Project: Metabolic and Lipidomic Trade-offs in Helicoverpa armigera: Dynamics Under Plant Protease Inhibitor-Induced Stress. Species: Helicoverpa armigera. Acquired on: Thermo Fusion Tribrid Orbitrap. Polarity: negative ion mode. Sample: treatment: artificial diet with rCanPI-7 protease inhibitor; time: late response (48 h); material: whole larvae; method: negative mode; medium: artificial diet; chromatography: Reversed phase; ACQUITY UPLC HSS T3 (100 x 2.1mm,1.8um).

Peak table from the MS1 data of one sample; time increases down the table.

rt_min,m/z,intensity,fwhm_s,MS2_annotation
1.25,407.2809,5.3e5,9,
1.25,431.1853,4.9e5,11,
1.25,327.2293,3.1e5,11,C17H31N2O4-
1.25,463.2710,3.0e5,13,
1.25,315.2538,1.4e5,12,
1.28,311.2236,4.4e6,20,C18H31O4-
1.28,423.2871,3.2e6,13,C23H39N2O5-
1.28,617.2745,8.9e5,13,LPI 20:5; C29H47O12P [M-H]-
1.28,491.2747,1.3e5,13,
1.31,593.2745,3.7e6,14,LPI 18:3; C27H47O12P [M-H]-
1.31,265.1483,6.1e5,11,
1.31,542.2534,4.1e5,14,
1.31,459.2970,3.0e5,12,C24H43O8-
1.31,709.4914,1.9e5,11,
1.31,661.2622,1.3e5,13,
1.34,518.2531,1.8e6,14,C24H41NO9P-
1.34,287.2232,1.4e5,18,C16H31O4-
1.34,661.2772,1.3e5,23,
1.34,625.4697,1.1e5,12,
1.36,297.1533,1.2e6,14,C16H25O3S-
1.36,457.2450,1.6e5,25,
1.39,313.2387,1.7e7,14,C18H33O4-
1.39,627.4851,5.6e5,11,C36H67O8-
1.39,353.2449,2.7e5,18,C19H33N2O4-
1.39,349.2154,2.1e5,12,
1.39,390.2402,2.0e5,12,
1.39,649.4673,1.4e5,11,C36H66NaO8-
1.42,381.2262,5.3e5,14,C19H34NaO6-
1.42,505.2579,4.8e5,14,LPG 18:3; C24H43O9P [M-H]-
1.42,449.2137,1.4e5,16,
1.48,569.2740,2.3e5,14,LPI 16:1; C25H47O12P [M-H]-
1.51,415.2705,3.2e5,12,
1.51,431.2654,2.5e5,11,
1.54,536.3000,3.3e5,11,LPC 16:2; C24H46NO7P [M+HCOO]-
1.54,494.2530,3.1e5,12,C22H41NO9P-
1.54,582.3422,1.4e5,11,
1.54,448.2475,1.1e5,11,LPE 16:2; C21H40NO7P [M-H]-
1.57,293.2126,3.7e5,11,C18H29O3-
1.57,275.1690,1.3e5,12,C14H27O3S-
1.60,425.3027,1.2e6,12,C23H41N2O5-
1.60,663.2774,4.3e5,9,
1.60,379.2607,1.9e5,12,
1.60,309.1749,1.4e5,11,
1.60,731.2654,1.3e5,7,
1.63,595.2908,1.2e7,18,
1.63,586.3169,2.9e5,14,LPC 20:5; C28H48NO7P [M+HCOO]-
1.66,312.1727,3.3e5,18,
1.69,476.2780,6.2e5,11,
1.72,1070.5616,1.9e5,12,
1.75,474.2646,3.3e7,16,
1.75,520.2697,1.5e7,20,C24H43NO9P-
1.75,562.3171,1.3e7,14,
1.75,311.1694,1.8e6,20,
1.75,542.2513,7.9e5,25,
1.75,949.5355,5.7e5,11,
1.75,498.2638,5.6e5,18,LPE 20:5; C25H42NO7P [M-H]-
1.75,991.5825,4.9e5,11,
1.75,995.5411,4.3e5,14,
1.75,630.3041,2.3e5,21,C28H50NNaO11P-
1.75,1037.5882,1.9e5,12,
1.78,790.5269,2.7e5,11,
1.81,315.2547,2.7e6,13,9;10-Dihydroxystearic acid; C18H36O4 [M-H]-
1.81,405.2768,1.5e6,14,C23H37N2O4-
1.81,512.3009,5.2e5,14,
1.84,534.2850,2.9e5,16,C23H46NNaO9P-
1.84,550.3165,1.7e5,16,LPC 17:2; C25H48NO7P [M+HCOO]-
1.87,507.2741,3.1e6,16,
1.87,485.0694,2.1e5,14,
1.90,355.2609,2.8e6,13,C19H35N2O4-
1.93,504.2745,3.9e5,14,C24H43NO8P-
1.93,610.2387,2.0e5,25,
1.96,367.2607,4.7e5,14,
1.96,518.2906,4.2e5,13,C25H45NO8P-
1.99,538.3159,3.2e6,13,
2.02,450.2632,1.2e6,14,
2.02,606.3037,1.6e5,14,
2.02,293.1797,1.5e5,14,
2.05,295.2280,2.9e6,14,C18H31O3-
2.05,571.2893,7.3e5,14,LPI 16:0; C25H49O12P [M-H]-
2.05,559.3132,2.2e5,12,
2.05,363.2156,1.2e5,14,
2.08,293.2126,9.8e5,14,
2.08,638.3321,1.3e5,14,
2.11,452.2787,3.4e5,14,C21H43NO7P-
2.14,325.1846,1.8e6,14,C18H29O3S-
2.14,381.2762,1.6e6,12,C21H37N2O4-
2.14,496.2687,2.9e5,12,C22H43NO9P-
2.14,433.2365,2.6e5,12,C21H38O7P-
2.20,632.3198,8.4e5,25,C28H52NNaO11P-
2.20,447.2525,2.8e5,16,
2.20,700.3070,1.6e5,7,
2.23,564.3034,5.8e5,12,
2.23,1151.6536,1.2e5,14,
2.25,564.3225,2.5e6,12,
2.25,526.3159,2.1e5,23,
2.28,564.3334,1.4e8,14,C26H50NO7P [M+HCOO]-
2.28,1083.6652,5.8e6,12,
2.28,597.3061,2.2e6,21,LPI 18:1; C27H51O12P [M-H]-
2.28,504.3106,1.0e6,14,C25H47NO7P-
2.28,476.3008,4.9e5,21,
2.28,554.3042,4.7e5,16,
2.28,565.3056,3.0e5,12,
2.28,279.2335,2.9e5,16,
2.28,476.3067,2.3e5,21,
2.28,476.2493,1.6e5,14,
2.31,476.2804,1.1e8,17,C23H44NO7P [M-H]-
2.31,995.6132,8.4e6,12,
2.31,477.2595,2.4e5,12,
2.34,953.5664,3.4e6,12,
2.34,476.2545,2.8e5,16,
2.34,1063.6017,1.3e5,37,
2.37,522.2853,3.0e6,28,C24H45NO9P-
2.37,476.3121,1.6e5,14,
2.37,1041.6197,1.5e5,16,
2.37,999.5729,1.4e5,16,
2.40,369.2769,1.9e5,18,C20H37N2O4-
2.43,615.3561,2.7e5,16,
2.46,884.5808,2.2e6,14,
2.46,297.2443,7.0e5,28,C18H33O3-
2.49,407.2931,1.9e7,16,C23H39N2O4-
2.49,485.2831,6.0e6,32,
2.49,893.5851,1.1e6,12,
2.49,815.5939,1.1e6,11,
2.49,926.6280,7.0e5,12,
2.49,443.2696,1.6e5,18,
2.49,470.2902,1.2e5,14,
2.52,519.3203,1.1e5,16,
2.58,552.3330,2.3e5,21,
2.61,464.2801,1.2e5,21,LPE 17:1; C22H44NO7P [M-H]-
2.66,509.2897,7.3e5,18,
2.72,544.2672,6.8e5,41,
2.78,339.2004,4.9e5,21,
2.78,612.2543,1.9e5,18,
2.78,700.3072,1.5e5,18,
2.81,561.3300,5.4e5,14,
2.87,366.2653,2.4e5,12,
2.90,545.2760,3.5e5,19,
2.93,971.6121,1.6e5,13,
2.93,1059.6646,1.2e5,13,
2.99,1035.6645,2.1e5,12,
3.01,540.3320,1.6e7,17,
3.01,452.2788,1.1e6,17,LPE 16:0; C21H44NO7P [M-H]-
3.01,608.3188,7.1e5,17,C26H52NNaO11P-
3.01,676.3065,2.4e5,19,
3.01,480.3099,1.4e5,15,
3.12,435.2521,1.3e5,14,C21H40O7P-
3.15,383.2920,5.3e6,11,C21H39N2O4-
3.15,451.2795,2.9e5,11,
3.21,702.3227,2.5e5,7,
3.21,904.6422,1.4e5,14,
3.27,566.3319,5.8e5,21,
3.27,1155.6851,1.3e5,19,
3.30,566.3496,5.6e7,15,C26H52NO7P [M+HCOO]-
3.30,478.2951,2.9e7,5,
3.30,1087.6973,1.4e6,14,
3.30,634.3355,8.9e5,26,C28H54NNaO11P-
3.30,506.3264,3.9e5,15,
3.30,556.3200,2.4e5,23,C26H52ClNO7P-
3.30,1061.6820,1.5e5,15,
3.36,478.2963,3.3e7,26,
3.36,999.6452,1.5e6,15,
3.38,957.5985,4.8e5,14,
3.38,478.2760,2.2e5,32,
3.38,1067.6329,1.3e5,17,
3.50,546.2827,6.3e5,43,
3.53,485.2826,1.7e6,73,
3.53,478.2808,3.0e5,19,
3.53,888.6116,1.8e5,14,
3.56,409.3083,8.3e6,18,C23H41N2O4-
3.56,336.2553,2.0e5,19,
3.56,325.2756,1.9e5,12,C20H37O3-
3.59,299.2598,2.0e5,20,
3.62,962.5791,1.0e6,18,
3.62,1013.5658,9.4e5,18,
3.62,1050.6321,1.6e5,18,
3.65,529.2825,6.7e6,18,
3.65,537.3291,1.9e5,16,
3.71,592.3633,4.4e5,14,
3.77,368.2809,1.6e5,29,C21H38NO4-
3.80,395.2443,4.2e5,18,
3.80,671.4179,1.2e5,22,
3.89,269.2125,7.4e5,18,C16H29O3-
3.89,554.3471,5.3e5,18,
3.89,717.4233,2.5e5,20,
3.89,297.2437,1.9e5,27,C18H33O3-
3.89,614.2694,1.6e5,31,
3.91,447.0924,2.0e5,15,
3.94,295.2280,3.0e5,27,C18H31O3-
4.04,563.3445,6.7e5,15,
4.04,519.2523,6.0e5,25,
4.04,1003.5352,1.4e5,25,
4.31,293.1761,4.9e5,75,C17H25O4-
4.37,399.2752,9.7e5,14,
4.40,389.2465,7.7e5,18,
4.57,773.4485,2.7e5,14,
4.75,653.4068,1.0e6,14,
4.75,621.3284,3.8e5,12,
4.84,568.3627,1.9e6,16,
4.84,636.3502,1.9e5,18,
4.90,769.4154,4.3e5,20,C41H60F3O10-
4.96,815.4053,4.7e5,20,
4.96,271.2281,4.4e5,27,C16H31O3-
4.99,701.4284,7.2e6,20,C40H61O10-
4.99,655.4224,3.0e6,20,C39H59O8-
4.99,691.3997,2.1e6,18,
4.99,718.4179,5.2e5,18,
4.99,681.2973,2.8e5,12,
4.99,795.2746,1.4e5,14,
4.99,783.3349,1.4e5,18,
4.99,740.4391,1.4e5,18,
5.02,327.1271,3.1e5,18,
5.02,411.3231,1.6e5,16,
5.05,449.3124,1.9e5,12,
5.08,594.3783,1.7e5,16,LPC 20:1; C28H56NO7P [M+HCOO]-
5.11,497.2582,3.7e5,14,
5.20,480.3098,5.4e5,18,
5.25,623.3806,1.8e6,16,
5.25,613.3517,2.7e5,16,
5.25,691.3686,1.2e5,16,
5.34,585.3583,3.5e5,14,
5.37,575.3294,1.9e5,14,
5.55,463.2891,1.4e5,16,
5.55,514.8935,1.3e5,206,
5.61,375.2753,1.9e5,18,
5.67,401.2910,1.7e6,20,
5.67,623.3442,4.8e5,29,
5.70,597.3287,1.8e5,18,
5.70,392.3169,1.5e5,18,
5.73,513.3589,2.1e6,14,
5.73,581.3465,3.0e5,16,
5.73,649.3340,1.5e5,16,
5.82,391.2624,2.0e6,23,
5.85,635.5261,3.6e5,13,
5.88,279.2331,1.9e6,18,
5.88,379.1583,6.3e5,21,
5.88,316.9479,4.8e5,142,
5.88,384.9355,4.8e5,142,
5.88,520.9104,3.7e5,163,
5.88,605.4428,1.6e5,49,
5.88,891.5272,1.5e5,14,
5.88,424.1561,1.3e5,20,
5.91,452.9230,5.2e5,160,
5.91,248.9606,2.5e5,161,
5.91,378.9185,1.6e5,201,
5.94,293.1760,6.5e5,46,C17H25O4-
5.94,446.9060,1.4e5,202,
5.97,464.3148,5.4e5,12,C23H47NO6P-
6.09,466.3303,1.2e5,17,
6.23,509.3307,2.3e5,19,
6.46,499.2737,1.1e6,17,
6.61,587.3740,2.9e5,14,
6.61,588.8980,2.7e5,161,
6.61,577.3452,1.9e5,12,
6.61,656.8856,1.3e5,112,
6.61,510.8816,1.3e5,79,
6.64,442.8941,1.3e5,104,
6.64,858.5510,1.3e5,35,
6.64,578.8692,1.2e5,62,
6.78,465.3046,2.9e6,16,
6.78,533.2922,3.0e5,20,
6.78,601.2799,1.5e5,20,
6.78,669.2675,1.3e5,20,
6.87,477.3435,2.8e5,14,
6.87,467.3125,1.7e5,16,
6.87,299.2593,1.4e5,27,C18H35O3-
6.90,491.3205,6.3e5,23,
6.90,701.5120,2.1e5,21,
6.90,610.3912,1.6e5,13,
6.90,583.4011,1.6e5,13,
6.93,921.4907,6.8e5,34,
6.93,355.1584,6.7e5,14,
6.93,255.2332,2.0e5,21,
6.93,943.4728,1.3e5,34,
6.96,625.3601,2.6e5,11,
7.02,1035.5155,1.7e5,9,
7.02,938.5283,1.4e5,14,
7.05,875.5324,3.8e6,14,
7.05,911.5094,5.9e5,14,
7.11,873.5172,9.1e5,16,
7.14,859.5377,2.9e5,13,
7.14,905.5433,2.3e5,13,
7.14,895.5145,1.4e5,13,
7.14,513.2897,1.3e5,13,
7.17,281.2488,7.3e5,21,
7.17,293.1760,6.3e5,68,C17H25O4-
7.17,381.1741,5.7e5,16,
7.23,993.5952,3.9e5,11,
7.23,983.5667,2.0e5,11,
7.23,395.2441,1.5e5,13,C22H35O6-
7.26,479.3203,3.1e6,14,
7.26,547.3079,3.5e5,18,
7.26,615.2955,2.1e5,14,
7.26,683.2830,1.4e5,18,
7.32,393.2779,4.1e5,13,
7.32,639.5575,1.3e5,11,
7.35,403.3066,3.1e5,14,
7.41,491.3203,6.6e5,20,
7.50,701.5116,3.0e5,16,
7.65,977.6002,1.3e5,9,
7.68,923.5063,2.0e6,61,C45H81O15P2-
7.68,945.4883,3.4e5,73,C45H80NaO15P2-
7.68,492.3479,1.7e5,14,
7.68,1013.4758,1.6e5,77,
7.71,765.2864,1.8e5,36,
7.71,737.5220,1.2e5,16,
7.74,527.3055,5.2e6,19,C28H47O7S-
7.74,561.3237,1.2e6,30,
7.74,629.3113,5.2e5,32,
7.74,697.2989,3.1e5,34,
7.77,493.3367,1.2e7,28,
7.80,511.3103,1.6e5,21,
7.83,423.3272,1.1e6,14,
7.88,858.5512,1.5e5,18,
7.91,842.5564,2.3e5,23,C45H81NO11P-
7.94,977.6003,5.1e5,14,
7.94,655.4224,3.6e5,14,
7.94,967.5718,2.7e5,14,
7.94,701.4281,1.6e5,14,C40H61O10-
7.94,1091.5779,1.3e5,14,
7.97,840.5406,1.4e5,25,
8.09,703.5275,5.5e5,34,C41H71N2O7-
8.09,495.3507,2.1e5,23,
8.24,561.2664,1.2e5,14,
8.30,573.4530,4.5e5,32,C36H61O5-
8.30,541.3209,1.6e5,20,
8.30,677.5117,1.5e5,16,C39H69N2O7-
8.36,327.2906,1.2e5,21,C20H39O3-
8.45,591.4636,6.3e5,29,C36H63O6-
8.48,721.5269,2.1e5,21,
8.51,913.5845,8.8e5,11,
8.51,383.1898,4.4e5,13,
8.51,739.5375,3.2e5,13,C42H75O10-
8.51,283.2644,2.0e5,20,
8.51,248.9606,1.9e5,106,
8.54,679.5276,5.4e5,14,C39H71N2O7-
8.54,452.9230,3.8e5,103,
8.54,384.9355,3.7e5,101,
8.54,685.4824,1.4e5,16,
8.57,316.9480,3.4e5,103,
8.60,951.5776,2.4e6,13,
8.60,978.5953,4.6e5,13,
8.63,961.6055,4.5e6,14,
8.63,705.5432,9.6e5,30,
8.63,915.5989,7.3e5,14,
8.63,479.2246,2.8e5,18,
8.63,1029.5932,2.3e5,14,C58H84F3O12-
8.63,773.5313,1.4e5,32,
8.66,443.2480,2.1e6,16,
8.66,489.2535,8.7e5,18,
8.69,633.4857,1.4e5,14,C37H65N2O6-
8.72,695.5114,2.3e5,25,
8.72,589.4481,1.4e5,36,
8.75,844.5723,1.8e5,20,
8.78,659.5014,2.1e5,14,C39H67N2O6-
8.78,842.5562,1.9e5,20,C45H81NO11P-
8.84,555.3367,2.6e6,20,C30H51O7S-
8.87,683.5012,1.2e5,14,C41H67N2O6-
8.90,639.4119,4.4e5,16,C35H59O10-
8.90,629.3832,1.5e5,16,
8.93,593.4066,3.4e5,16,
8.96,685.5168,1.9e6,14,C41H69N2O6-
8.96,753.5041,2.6e5,14,
8.96,821.4918,1.6e5,14,
9.08,593.4791,9.9e5,26,C36H65O6-
9.14,567.4634,4.1e5,26,C34H63O6-
9.14,520.9105,3.0e5,103,
9.17,637.4326,3.0e5,15,
9.20,734.4772,3.0e5,13,PE 36:6; C41H70NO8P [M-H]-
9.20,621.4376,2.4e5,15,
9.20,723.5423,2.1e5,15,
9.20,661.4668,1.2e5,24,C37H66NaO8-
9.20,611.4089,1.1e5,17,
9.26,822.5298,2.7e5,16,PC 36:6; C44H76NO8P [M+HCOO]-
9.26,656.8858,1.2e5,99,
9.26,555.4421,1.2e5,35,C36H59O4-
9.29,588.8982,2.2e5,99,
9.32,831.5038,2.5e5,18,PI 34:3; C43H77O13P [M-H]-
9.38,857.5192,2.9e5,22,PI 36:4; C45H79O13P [M-H]-
9.38,629.4673,1.4e5,16,C34H67N2O6P [M-H]-
9.41,697.5268,2.7e5,24,
9.41,844.5718,1.2e5,20,
9.47,575.4687,2.3e6,25,C36H63O5-
9.47,643.4562,2.0e5,23,C37H64NaO7-
9.50,717.5195,7.3e5,14,C38H74N2O8P-
9.50,597.3802,2.5e5,13,
9.50,707.5589,1.8e5,25,
9.50,785.5071,1.2e5,16,C39H75N2NaO10P-
9.56,1135.7089,7.9e5,11,
9.59,557.4581,7.2e5,29,C36H61O4-
9.59,743.4877,3.1e5,16,PG 34:3; C40H73O10P [M-H]-
9.59,769.5034,2.2e5,16,PG 36:4; C42H75O10P [M-H]-
9.59,655.4223,1.5e5,11,
9.62,1133.6940,1.9e5,14,
9.62,549.4531,1.7e5,38,C34H61O5-
9.65,661.5170,7.0e5,14,
9.65,355.3220,2.0e5,22,C22H43O3-
9.65,729.5047,1.1e5,13,
9.68,687.5326,1.5e6,13,C41H71N2O6-
9.68,755.5200,2.5e5,11,
9.68,710.4774,1.9e5,18,
